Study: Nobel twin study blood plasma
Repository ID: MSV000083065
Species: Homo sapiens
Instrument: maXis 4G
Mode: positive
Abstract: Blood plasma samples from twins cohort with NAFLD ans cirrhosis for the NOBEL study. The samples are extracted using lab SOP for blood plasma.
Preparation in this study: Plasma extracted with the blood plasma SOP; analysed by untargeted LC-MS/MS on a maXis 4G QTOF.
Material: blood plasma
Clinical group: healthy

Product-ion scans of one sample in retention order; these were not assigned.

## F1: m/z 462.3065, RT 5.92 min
peaks = [(83.0858, 4), (99.0809, 4), (131.0892, 5), (141.0200, 13), (142.1264, 5), (142.1565, 6), (149.0211, 20), (149.1334, 6), (177.0516, 17), (178.9911, 4), (193.0779, 5), (197.0077, 8), (201.1764, 5), (209.0790, 6), (215.1064, 7), (223.1000, 7), (226.2528, 21), (227.2597, 6), (230.0588, 5), (231.0938, 5), (245.0790, 28), (255.1180, 5), (266.0198, 5), (267.1706, 6), (268.2614, 51), (269.2724, 7), (285.1955, 7), (286.1842, 6), (286.2749, 100), (287.2724, 25), (321.1485, 5), (409.2817, 5), (416.2071, 6), (444.2846, 8), (445.2918, 4), (446.2701, 8)]

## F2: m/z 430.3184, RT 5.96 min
peaks = [(80.9496, 11), (85.0276, 26), (107.0876, 12), (109.1012, 17), (122.1040, 15), (126.0289, 11), (129.0583, 11), (131.0837, 11), (135.1178, 25), (141.9028, 13), (147.1208, 12), (149.1330, 12), (151.1115, 20), (160.0330, 16), (205.9381, 16), (207.1000, 15), (211.1538, 21), (222.1403, 12), (244.0386, 13), (245.0780, 14), (255.0505, 19), (255.1142, 12), (256.8099, 13), (297.0188, 12), (321.1248, 12), (326.2376, 13), (335.2300, 12), (379.0550, 17), (381.9941, 19), (388.7740, 12), (401.7578, 14), (409.1199, 13), (411.2608, 11), (411.3459, 16), (414.2899, 11), (430.3169, 100)]

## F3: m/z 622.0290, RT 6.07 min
peaks = [(83.0114, 4), (99.0802, 3), (125.9931, 3), (129.9394, 3), (171.1158, 3), (191.1079, 4), (197.0957, 4), (203.1082, 4), (212.9124, 3), (217.1281, 4), (247.9365, 5), (251.0943, 3), (267.2102, 3), (269.1167, 3), (274.9298, 4), (287.9490, 5), (291.9808, 6), (292.9144, 4), (309.9933, 3), (334.9070, 3), (358.1994, 4), (359.2703, 4), (381.2449, 3), (393.9637, 5), (413.9756, 6), (415.9907, 4), (459.2088, 4), (467.2928, 3), (483.2088, 4), (540.0132, 12), (558.0294, 3), (559.3138, 3), (603.3564, 3), (620.3238, 4), (620.4423, 4), (622.0295, 100)]

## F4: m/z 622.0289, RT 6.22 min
peaks = [(123.9982, 4), (129.0467, 4), (129.0647, 4), (130.0851, 5), (133.0994, 4), (135.1205, 4), (139.1473, 4), (149.1356, 4), (163.1069, 4), (174.9601, 4), (215.1801, 6), (227.9219, 6), (229.1937, 9), (267.9482, 6), (269.2807, 5), (272.2190, 4), (332.2216, 7), (353.2798, 5), (354.9570, 5), (358.1583, 4), (422.0364, 4), (428.3129, 19), (428.3594, 4), (429.3355, 5), (430.3279, 7), (446.3277, 12), (475.9956, 4), (499.2529, 4), (540.0055, 5), (558.0262, 6), (558.0777, 4), (568.1091, 4), (568.2176, 4), (584.2220, 4), (604.3561, 5), (622.0287, 100)]

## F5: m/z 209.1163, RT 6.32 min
peaks = [(105.0673, 7), (121.0298, 7), (128.9854, 12), (139.0353, 21), (139.8371, 3), (140.0389, 8), (143.9948, 9), (153.0506, 40), (193.1487, 5), (204.0190, 8), (209.1143, 100)]

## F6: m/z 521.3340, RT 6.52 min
peaks = [(117.0669, 14), (123.1108, 25), (125.0009, 18), (136.1193, 24), (165.1656, 35), (168.9476, 17), (176.0334, 12), (179.1795, 12), (183.1359, 15), (184.0738, 45), (197.1516, 14), (221.1954, 14), (225.1811, 16), (226.1833, 13), (227.0993, 13), (249.2585, 64), (250.1641, 12), (270.0793, 13), (273.0975, 13), (309.2779, 70), (327.2914, 100), (328.2751, 30), (328.2996, 26), (329.2964, 16), (354.2322, 15), (411.2166, 19), (424.9006, 12), (431.2520, 24), (443.2163, 13), (449.2286, 13), (462.2488, 12), (466.1812, 17), (468.1226, 13), (498.5051, 12), (507.2362, 14), (507.4975, 27)]

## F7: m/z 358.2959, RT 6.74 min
peaks = [(84.0803, 1), (85.0275, 43), (86.0328, 1), (87.0307, 1), (91.0535, 1), (97.0966, 1), (117.0675, 2), (117.9996, 1), (120.0908, 1), (130.0847, 2), (135.1180, 2), (144.0994, 1), (147.1148, 2), (151.1108, 1), (163.0808, 2), (183.1364, 1), (190.1298, 1), (192.9690, 2), (197.1839, 3), (198.0700, 1), (198.1907, 2), (211.0423, 2), (231.0387, 1), (245.0836, 1), (278.1094, 3), (283.9914, 2), (298.0616, 2), (299.2215, 10), (300.2287, 2), (306.1574, 2), (311.0201, 1), (330.9743, 1), (335.0402, 1), (338.1323, 2), (341.2542, 4), (358.2971, 100)]

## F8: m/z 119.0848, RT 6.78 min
peaks = [(91.0549, 9), (93.0329, 7), (115.0546, 4), (119.0847, 100)]

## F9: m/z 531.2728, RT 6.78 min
peaks = [(91.0536, 4), (118.0870, 7), (119.0847, 100), (120.0872, 10), (133.0655, 12), (135.0809, 4), (157.1027, 2), (235.1510, 3), (243.1031, 4), (261.1188, 2), (263.1255, 8), (307.1210, 3), (397.1957, 3), (411.1794, 3)]

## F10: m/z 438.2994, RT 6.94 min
peaks = [(99.1096, 5), (104.0908, 7), (105.0690, 8), (107.0847, 7), (124.9975, 7), (142.9476, 7), (144.0973, 6), (151.0396, 5), (161.1326, 5), (173.0541, 6), (184.0736, 100), (185.0742, 6), (186.1488, 6), (189.1698, 7), (217.0757, 11), (223.0948, 6), (226.8874, 8), (271.1138, 8), (283.2379, 6), (285.1282, 5), (297.2531, 5), (300.1581, 7), (307.0934, 5), (340.9931, 7), (355.2573, 7), (357.2904, 5), (375.0365, 5), (377.2203, 9), (379.2426, 8), (391.2122, 5), (401.3407, 10), (411.2520, 7), (421.2195, 8), (436.3261, 9), (436.3973, 5), (438.2999, 88)]

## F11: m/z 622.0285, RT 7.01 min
peaks = [(80.9493, 6), (83.0233, 5), (164.0236, 5), (167.9383, 5), (170.0951, 8), (184.0770, 4), (207.0868, 5), (244.9875, 5), (246.9220, 5), (246.9781, 5), (248.9158, 5), (267.9443, 4), (269.9329, 11), (271.9320, 6), (289.9434, 7), (291.9357, 8), (296.9461, 5), (331.0110, 4), (338.1967, 5), (339.2956, 4), (352.0198, 5), (366.0161, 5), (374.3151, 6), (374.6726, 5), (393.9707, 7), (455.8984, 6), (455.9863, 9), (476.9940, 4), (477.9775, 11), (496.2828, 5), (516.2862, 4), (540.0154, 14), (558.0103, 10), (560.2800, 7), (598.9874, 5), (622.0298, 100)]

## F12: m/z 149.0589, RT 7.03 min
peaks = [(77.0368, 2), (105.0329, 23), (107.0451, 3), (108.0884, 4), (109.0304, 4), (149.0603, 100)]

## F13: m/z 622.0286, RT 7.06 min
peaks = [(86.0949, 3), (134.0616, 4), (164.9570, 6), (167.0716, 4), (189.0650, 3), (211.1222, 3), (225.9332, 5), (226.9800, 4), (228.9172, 10), (248.9217, 5), (250.0610, 4), (266.9284, 3), (267.9341, 3), (268.9883, 4), (289.9450, 5), (307.2234, 4), (310.1787, 6), (327.8998, 5), (337.1066, 26), (348.0245, 3), (351.9639, 6), (371.0851, 3), (391.0503, 4), (393.9638, 4), (435.6904, 4), (449.2572, 6), (477.9924, 9), (487.1275, 5), (505.2327, 6), (510.7566, 5), (540.0076, 9), (558.0216, 4), (560.1350, 3), (611.6774, 4), (618.5258, 6), (622.0292, 100)]

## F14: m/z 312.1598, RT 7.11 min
peaks = [(81.0683, 6), (112.0763, 34), (113.0779, 7), (114.0865, 5), (115.0527, 6), (125.0003, 7), (131.0476, 13), (132.0516, 6), (135.1196, 4), (138.0901, 9), (141.0702, 21), (149.0604, 39), (151.1501, 6), (159.0436, 10), (159.1216, 14), (162.0612, 5), (164.1015, 7), (167.1076, 4), (168.0564, 7), (169.0648, 68), (170.1015, 5), (184.0429, 4), (189.0490, 5), (190.1205, 7), (192.9279, 5), (197.0615, 22), (198.0625, 4), (199.0759, 11), (200.0802, 4), (211.1089, 6), (227.0704, 100), (228.0707, 26), (250.8095, 10), (287.1326, 8), (296.2565, 4), (312.1616, 73)]

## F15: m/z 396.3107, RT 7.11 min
peaks = [(81.0708, 3), (85.0287, 20), (92.0564, 2), (95.0907, 3), (97.1018, 3), (105.0319, 3), (107.0872, 3), (131.0863, 2), (144.0990, 3), (150.9308, 3), (151.1090, 2), (159.1154, 2), (163.0022, 3), (167.0594, 3), (187.0604, 3), (191.1413, 2), (192.1728, 2), (198.0538, 3), (209.9669, 3), (217.1915, 3), (234.9342, 3), (239.1293, 3), (244.9603, 2), (255.1519, 5), (259.1697, 3), (295.2009, 3), (313.1756, 3), (325.2139, 3), (327.2262, 2), (337.1077, 5), (337.2152, 3), (338.1226, 2), (348.2106, 3), (377.2744, 2), (394.2980, 3), (396.3133, 100)]

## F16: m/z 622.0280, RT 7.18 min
peaks = [(104.1097, 4), (139.1109, 3), (162.9573, 3), (164.1034, 3), (167.9997, 4), (212.9193, 5), (241.9320, 3), (246.9100, 3), (247.9403, 5), (250.9238, 3), (254.9199, 5), (262.0106, 5), (263.1664, 3), (265.9444, 3), (268.9672, 3), (270.9229, 3), (287.9484, 4), (311.2740, 3), (311.9520, 5), (325.2238, 3), (332.0803, 4), (341.1868, 3), (394.9570, 4), (453.1686, 4), (467.1583, 3), (475.9798, 6), (502.2635, 3), (505.2363, 12), (507.2959, 3), (535.0073, 4), (539.9998, 5), (565.3020, 5), (579.1701, 3), (580.2716, 6), (585.7355, 4), (622.0298, 100)]

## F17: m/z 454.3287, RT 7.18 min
peaks = [(75.0430, 4), (86.0964, 11), (98.9842, 5), (102.0931, 4), (104.1079, 53), (105.1121, 11), (124.9977, 12), (128.0804, 4), (129.0682, 3), (155.1333, 4), (173.1297, 6), (182.9635, 4), (184.0725, 15), (216.0537, 4), (225.0272, 4), (235.0231, 3), (236.0069, 4), (240.1802, 4), (243.1584, 4), (246.9742, 4), (253.1141, 3), (263.1709, 3), (270.1476, 3), (282.2782, 3), (311.2565, 42), (312.2617, 7), (314.1210, 3), (316.1100, 3), (322.1177, 4), (392.2221, 4), (432.2849, 5), (435.2640, 4), (451.2698, 4), (452.2793, 13), (452.3419, 3), (454.3325, 100)]

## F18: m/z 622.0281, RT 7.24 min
peaks = [(104.1068, 16), (120.0776, 4), (146.9802, 5), (154.9413, 6), (163.9556, 5), (164.0236, 7), (184.0743, 6), (216.8663, 6), (222.8598, 4), (227.9530, 6), (228.9690, 5), (229.9218, 5), (239.0385, 5), (245.9343, 8), (246.9234, 5), (248.9191, 6), (267.9464, 11), (276.1483, 7), (289.9781, 6), (311.1821, 4), (349.9677, 5), (353.4113, 5), (394.0890, 5), (457.9902, 8), (477.9857, 18), (487.1298, 7), (489.2569, 5), (494.3301, 5), (525.2759, 5), (540.0068, 19), (551.1558, 6), (558.0215, 10), (559.1093, 5), (593.1331, 7), (607.2889, 6), (622.0320, 100)]

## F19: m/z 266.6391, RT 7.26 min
peaks = [(83.0480, 38), (83.0839, 34), (86.0940, 30), (104.1060, 86), (109.1009, 23), (112.9895, 32), (118.9202, 22), (121.9185, 17), (130.9826, 20), (131.0011, 23), (133.0679, 17), (136.9284, 16), (137.1333, 15), (139.0311, 18), (161.0532, 16), (162.9474, 47), (162.9977, 16), (165.0558, 19), (166.0512, 29), (166.8073, 15), (167.0444, 16), (180.9575, 38), (184.0743, 100), (194.1285, 19), (196.0015, 19), (196.1146, 16), (208.0069, 16), (210.9706, 29), (216.0256, 19), (216.9720, 16), (218.9800, 15), (228.9848, 41), (231.1076, 19), (240.0986, 34)]

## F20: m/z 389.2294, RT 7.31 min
peaks = [(95.0472, 4), (95.0834, 5), (99.0759, 5), (129.0537, 5), (136.9341, 4), (139.1176, 6), (141.0691, 6), (143.0841, 4), (161.0870, 5), (168.9758, 5), (184.0743, 12), (185.1018, 7), (189.0725, 5), (191.1089, 6), (208.1401, 5), (220.0696, 5), (220.1114, 5), (222.1267, 5), (223.0933, 5), (225.1625, 5), (229.0706, 7), (229.1050, 6), (237.1264, 5), (257.1364, 4), (261.2335, 4), (262.2301, 5), (305.2803, 4), (329.2056, 4), (339.8260, 5), (344.0998, 4), (368.0762, 5), (368.1669, 6), (386.1107, 5), (387.2203, 11), (387.2707, 21), (389.2260, 100)]

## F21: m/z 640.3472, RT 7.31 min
peaks = [(98.9854, 15), (99.0434, 13), (104.1080, 12), (122.0582, 38), (133.1003, 11), (140.0686, 17), (163.0701, 12), (181.1585, 12), (188.0890, 40), (218.1155, 13), (240.0896, 16), (242.1883, 14), (292.1692, 12), (305.1121, 12), (337.2741, 100), (338.2818, 51), (353.1583, 12), (382.9077, 13), (393.2633, 12), (405.7204, 12), (415.0300, 12), (429.1608, 14), (443.2535, 13), (465.0118, 13), (510.6187, 23), (522.2881, 13), (538.2864, 12), (556.3002, 83), (557.2974, 33), (579.1331, 14), (604.3149, 35), (605.3406, 18), (606.3257, 15), (622.3470, 15), (637.3469, 14), (640.3392, 52)]

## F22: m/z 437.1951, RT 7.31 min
peaks = [(95.0851, 11), (136.9278, 12), (145.0996, 11), (175.1076, 13), (241.1081, 11), (244.2140, 11), (253.8300, 9), (261.0753, 10), (262.8335, 14), (266.8616, 11), (290.9819, 11), (291.1535, 10), (320.2923, 12), (321.0430, 11), (323.1573, 9), (336.1575, 9), (339.1040, 12), (353.1618, 23), (355.1877, 13), (358.8116, 11), (363.1548, 13), (367.2219, 9), (370.1232, 11), (370.8050, 13), (377.1860, 18), (392.2602, 9), (394.8096, 13), (395.1713, 12), (401.1483, 9), (411.2290, 12), (414.3297, 14), (416.3242, 13), (420.3319, 9), (435.0606, 11), (435.2277, 11), (437.1914, 100)]

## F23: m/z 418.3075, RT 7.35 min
peaks = [(84.9578, 10), (85.0249, 11), (97.1023, 12), (131.0860, 25), (139.0082, 10), (149.1322, 13), (162.9449, 12), (165.0628, 14), (176.1224, 10), (181.1263, 14), (189.1618, 15), (192.1060, 10), (203.1062, 10), (204.1159, 11), (205.1670, 16), (211.1508, 15), (213.1589, 11), (226.1270, 11), (246.9750, 11), (249.0781, 12), (265.1051, 14), (271.0851, 15), (277.1156, 20), (281.1957, 11), (315.1636, 11), (323.2001, 11), (331.2461, 12), (341.2397, 11), (381.2427, 12), (389.1254, 11), (392.0422, 12), (398.3268, 16), (400.6689, 16), (401.2324, 12), (402.3072, 12), (418.3044, 100)]

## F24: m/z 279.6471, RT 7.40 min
peaks = [(81.0709, 8), (83.0841, 4), (86.0954, 31), (95.0842, 9), (104.1086, 18), (110.9765, 5), (112.9909, 15), (118.9218, 8), (119.0162, 4), (125.0000, 49), (135.9211, 4), (136.9330, 24), (154.9401, 7), (162.9460, 14), (166.0599, 13), (171.0331, 4), (172.9545, 5), (180.9570, 16), (181.0268, 27), (184.0482, 4), (184.0734, 100), (185.0761, 9), (198.9691, 15), (216.9764, 9), (222.0898, 4), (228.9863, 4), (239.0876, 5), (240.0991, 82), (241.1071, 5), (251.0583, 4), (257.1029, 4), (271.1396, 10)]

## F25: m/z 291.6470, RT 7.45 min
peaks = [(86.0958, 36), (91.0574, 11), (93.0679, 9), (104.1056, 34), (112.9914, 14), (121.0677, 6), (124.9999, 50), (136.9335, 10), (137.0799, 6), (151.0068, 8), (157.0344, 5), (162.9483, 14), (163.1123, 6), (164.9512, 6), (167.0410, 9), (180.9577, 21), (181.0252, 16), (184.0738, 79), (185.0764, 9), (198.9668, 13), (200.1182, 6), (216.9771, 13), (226.0133, 9), (228.9784, 6), (233.1521, 14), (240.0331, 12), (240.0995, 100), (246.2721, 6), (249.1840, 43), (251.1696, 7), (254.1527, 6), (255.1323, 10), (283.1443, 16)]

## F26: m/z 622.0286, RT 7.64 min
peaks = [(81.0671, 3), (104.1038, 6), (120.0866, 3), (123.1220, 3), (125.9920, 4), (129.0553, 3), (140.0676, 5), (181.9930, 3), (184.0733, 5), (204.9735, 4), (225.9298, 5), (232.9272, 6), (245.9364, 7), (246.9195, 4), (247.9337, 4), (248.9140, 4), (248.9806, 4), (261.0353, 5), (263.9505, 4), (269.9383, 3), (287.9410, 4), (296.9384, 4), (310.9627, 5), (344.1990, 3), (361.2746, 15), (362.2717, 4), (428.2446, 3), (455.9844, 7), (475.9809, 4), (477.9922, 7), (495.7913, 3), (515.3161, 5), (515.8174, 5), (518.3193, 4), (540.0037, 6), (622.0295, 100)]

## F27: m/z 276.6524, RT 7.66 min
peaks = [(83.0847, 34), (86.0979, 41), (104.1029, 59), (112.9896, 49), (149.0101, 22), (150.0862, 38), (172.9518, 26), (177.1248, 26), (177.9943, 25), (181.0331, 43), (184.0738, 78), (222.1058, 21), (226.0158, 16), (229.0682, 37), (240.0975, 100), (241.1056, 42), (249.1402, 36), (252.9633, 38), (256.0061, 35), (256.0330, 26), (270.9642, 26)]

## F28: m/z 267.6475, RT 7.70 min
peaks = [(86.0972, 20), (87.0991, 8), (95.0847, 11), (98.9841, 16), (102.0565, 7), (102.9200, 8), (104.1086, 11), (110.0995, 9), (118.9225, 34), (124.9967, 9), (130.0120, 17), (136.9321, 14), (139.1127, 9), (150.0893, 8), (151.1520, 9), (153.0198, 11), (154.9413, 8), (158.0444, 13), (162.9478, 14), (165.1555, 10), (166.0555, 8), (168.9745, 10), (179.0751, 11), (181.0269, 24), (182.0283, 9), (184.0737, 86), (186.0780, 9), (192.1824, 8), (198.9716, 33), (223.1537, 9), (224.1039, 8), (240.1023, 100), (244.0254, 8)]

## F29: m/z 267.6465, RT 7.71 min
peaks = [(78.9212, 19), (80.0228, 14), (86.0955, 46), (98.9836, 100), (99.1147, 17), (112.9927, 15), (118.9201, 14), (121.0207, 26), (124.9994, 44), (136.9299, 27), (139.9855, 13), (153.0926, 15), (158.0385, 17), (164.9583, 20), (169.1044, 17), (184.0747, 73), (185.0692, 15), (197.0803, 12), (211.1067, 13), (223.1022, 21), (223.2131, 17), (224.0828, 19), (227.0899, 20), (230.2031, 12), (232.1821, 26), (233.1993, 16), (240.0996, 63), (241.1103, 15), (247.0523, 20), (251.1448, 20), (263.0426, 16)]

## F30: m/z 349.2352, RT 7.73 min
peaks = [(99.0840, 4), (115.0423, 6), (125.1233, 4), (129.0706, 4), (145.0648, 4), (147.0842, 5), (153.1250, 4), (157.1034, 5), (161.0659, 5), (173.1252, 4), (175.0756, 4), (184.0763, 10), (186.1400, 4), (187.1103, 3), (187.1481, 4), (189.1278, 3), (191.0222, 4), (197.1365, 4), (207.0186, 4), (211.0299, 4), (231.1708, 3), (245.1964, 4), (248.9099, 5), (257.0320, 5), (257.1448, 4), (257.1871, 4), (265.2702, 4), (271.2037, 4), (275.1525, 8), (285.1451, 4), (292.1833, 4), (307.1728, 4), (312.9588, 5), (325.2060, 7), (341.1545, 4), (349.2359, 100)]

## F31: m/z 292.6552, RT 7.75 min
peaks = [(104.1058, 27), (112.9907, 14), (118.9198, 12), (125.0025, 23), (131.0029, 17), (133.0646, 12), (139.0234, 17), (159.0834, 27), (167.0434, 15), (171.1145, 12), (173.1405, 20), (184.0699, 100), (192.9597, 13), (193.0458, 12), (198.9665, 22), (209.1604, 19), (211.0985, 14), (214.9579, 11), (229.1935, 13), (240.0999, 94), (242.1048, 13), (244.9488, 13), (246.0735, 11), (247.2189, 16), (258.0594, 12), (275.2001, 20), (277.2081, 23)]

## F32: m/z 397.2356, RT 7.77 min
peaks = [(84.0855, 3), (85.0266, 11), (86.0922, 2), (95.0835, 4), (118.9210, 2), (123.0436, 2), (123.0991, 3), (123.1138, 3), (126.0264, 4), (138.0247, 3), (145.0958, 2), (174.1298, 4), (184.0734, 4), (190.0967, 3), (193.0360, 3), (205.1624, 4), (240.0393, 3), (267.2120, 3), (273.2273, 4), (293.0972, 3), (311.1920, 2), (314.1802, 3), (315.2324, 4), (319.1961, 3), (337.3118, 4), (338.2109, 3), (339.2565, 5), (340.2673, 2), (359.1955, 4), (369.1865, 3), (373.1939, 3), (373.7641, 3), (380.2518, 2), (395.1624, 3), (395.2156, 5), (397.2356, 100)]

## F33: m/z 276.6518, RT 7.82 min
peaks = [(85.0996, 11), (86.1005, 13), (87.1047, 15), (104.1059, 47), (112.9918, 32), (118.9194, 33), (124.9983, 9), (131.0022, 11), (133.0297, 9), (135.9205, 9), (139.0387, 11), (146.9768, 9), (148.0346, 15), (149.0117, 11), (152.9036, 12), (154.9411, 10), (160.9332, 9), (161.8953, 8), (162.9463, 29), (165.1643, 16), (176.0302, 9), (181.0265, 24), (184.0748, 100), (189.0368, 12), (190.9664, 12), (192.9566, 20), (207.9298, 14), (207.9892, 12), (216.9784, 9), (240.1009, 12), (244.0217, 20), (256.0035, 9), (259.1433, 16), (267.7256, 17), (267.8444, 15)]

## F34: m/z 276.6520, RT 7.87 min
peaks = [(91.0527, 23), (95.0866, 100), (96.0844, 24), (104.1055, 19), (107.0854, 18), (118.9198, 14), (136.9305, 19), (137.1246, 27), (138.9289, 22), (145.1039, 21), (157.0184, 19), (163.1455, 14), (173.1295, 19), (175.0060, 21), (179.1056, 17), (184.0712, 61), (185.0198, 17), (185.0859, 17), (188.0989, 18), (198.0479, 22), (206.0973, 24), (209.1519, 16), (210.9715, 17), (216.9844, 18), (218.1190, 16), (219.2171, 21), (223.1665, 30), (235.1004, 16), (237.1449, 15), (237.9887, 18), (238.1377, 20), (252.9506, 23), (256.1169, 23), (261.2286, 28), (270.9780, 17), (274.2679, 14)]

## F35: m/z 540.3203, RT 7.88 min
peaks = [(86.0975, 7), (104.1063, 56), (125.0007, 19), (146.9816, 11), (162.9459, 7), (163.0126, 3), (163.1496, 2), (166.0641, 6), (180.9596, 4), (181.0267, 3), (184.0726, 100), (236.9842, 2), (240.1012, 4), (339.2918, 8), (340.2981, 3), (345.2063, 6), (478.3317, 7), (482.2153, 3), (485.2714, 5), (510.7842, 3), (511.2701, 2), (528.3446, 5), (534.2922, 3), (540.3209, 83)]

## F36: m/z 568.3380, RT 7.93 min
peaks = [(95.0861, 4), (104.1071, 71), (118.0748, 4), (124.9991, 10), (146.9775, 9), (161.0086, 4), (179.0689, 4), (180.9566, 4), (184.0731, 46), (185.0782, 5), (203.0090, 4), (206.0540, 3), (209.0850, 4), (212.0519, 4), (250.1122, 4), (284.8295, 4), (363.3127, 4), (384.1819, 4), (385.2627, 4), (393.1506, 4), (463.2179, 3), (466.2570, 5), (483.2464, 4), (505.2073, 3), (508.2370, 4), (509.2672, 61), (510.2693, 24), (516.7501, 5), (548.3602, 4), (551.7194, 4), (565.2562, 4), (565.3221, 7), (565.8345, 4), (566.1436, 3), (566.3341, 12), (568.3408, 100)]

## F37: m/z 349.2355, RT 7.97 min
peaks = [(80.9468, 7), (85.0136, 7), (91.0576, 9), (102.0907, 8), (109.0987, 6), (110.0703, 6), (118.9220, 8), (125.0948, 7), (129.0539, 9), (137.0567, 8), (145.0869, 19), (149.1315, 8), (184.0737, 9), (186.1221, 7), (187.1137, 7), (189.1567, 9), (193.0334, 8), (212.1360, 7), (228.1795, 7), (231.1312, 7), (231.2031, 7), (233.1491, 7), (245.0269, 7), (247.1381, 6), (264.2681, 25), (274.1997, 8), (277.1532, 8), (304.2360, 7), (305.2455, 15), (307.2205, 11), (313.8015, 8), (332.2198, 7), (333.1235, 7), (343.2782, 7), (347.1832, 6), (349.2391, 100)]

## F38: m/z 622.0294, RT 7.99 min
peaks = [(95.0857, 6), (104.1056, 6), (122.0630, 6), (162.9534, 3), (186.9660, 5), (193.1207, 4), (208.9693, 3), (225.9243, 5), (228.9131, 4), (229.9215, 7), (243.9321, 3), (245.9436, 4), (246.9178, 4), (249.9255, 4), (254.9311, 4), (254.9543, 3), (262.2589, 4), (269.9858, 3), (277.1630, 4), (289.9408, 4), (290.9528, 5), (300.1797, 3), (311.9514, 3), (332.9658, 4), (339.1475, 4), (354.0101, 4), (413.9781, 4), (441.2513, 4), (475.2887, 5), (477.9850, 10), (518.2611, 6), (529.2571, 3), (603.3088, 3), (619.4566, 5), (620.2712, 4), (622.0283, 100)]

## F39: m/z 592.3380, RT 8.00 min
peaks = [(86.0928, 12), (104.1065, 67), (110.0739, 11), (116.9814, 11), (118.0884, 14), (146.9816, 12), (167.1944, 11), (184.0739, 69), (199.1060, 12), (203.0194, 22), (210.0061, 10), (216.9824, 11), (230.1299, 11), (271.1425, 11), (301.1462, 21), (305.1532, 11), (327.3108, 17), (387.2991, 14), (402.1864, 10), (441.2705, 12), (457.3024, 11), (475.2091, 14), (480.3370, 10), (489.2573, 11), (493.1465, 10), (522.3568, 12), (533.2613, 72), (534.2728, 29), (535.2234, 11), (535.2825, 15), (542.7836, 13), (553.4241, 10), (556.2753, 12), (578.2737, 11), (585.1360, 11), (592.3444, 100)]

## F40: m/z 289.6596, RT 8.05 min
peaks = [(81.0679, 15), (86.0954, 24), (95.0860, 15), (97.1030, 9), (104.1071, 56), (112.9895, 13), (113.9973, 13), (124.9979, 12), (162.9452, 11), (167.0420, 9), (171.0344, 17), (179.0396, 10), (180.9561, 11), (181.0259, 30), (184.0744, 100), (192.9585, 14), (196.9285, 18), (199.9387, 13), (201.0299, 10), (201.9402, 9), (213.9143, 12), (214.9325, 10), (216.9445, 10), (216.9781, 11), (237.9950, 25), (239.9947, 11), (240.1054, 42), (252.9602, 10), (256.0021, 19), (256.0234, 30), (270.9617, 12), (272.9967, 19), (274.9894, 11), (281.1642, 15), (287.1572, 10), (288.1455, 13)]
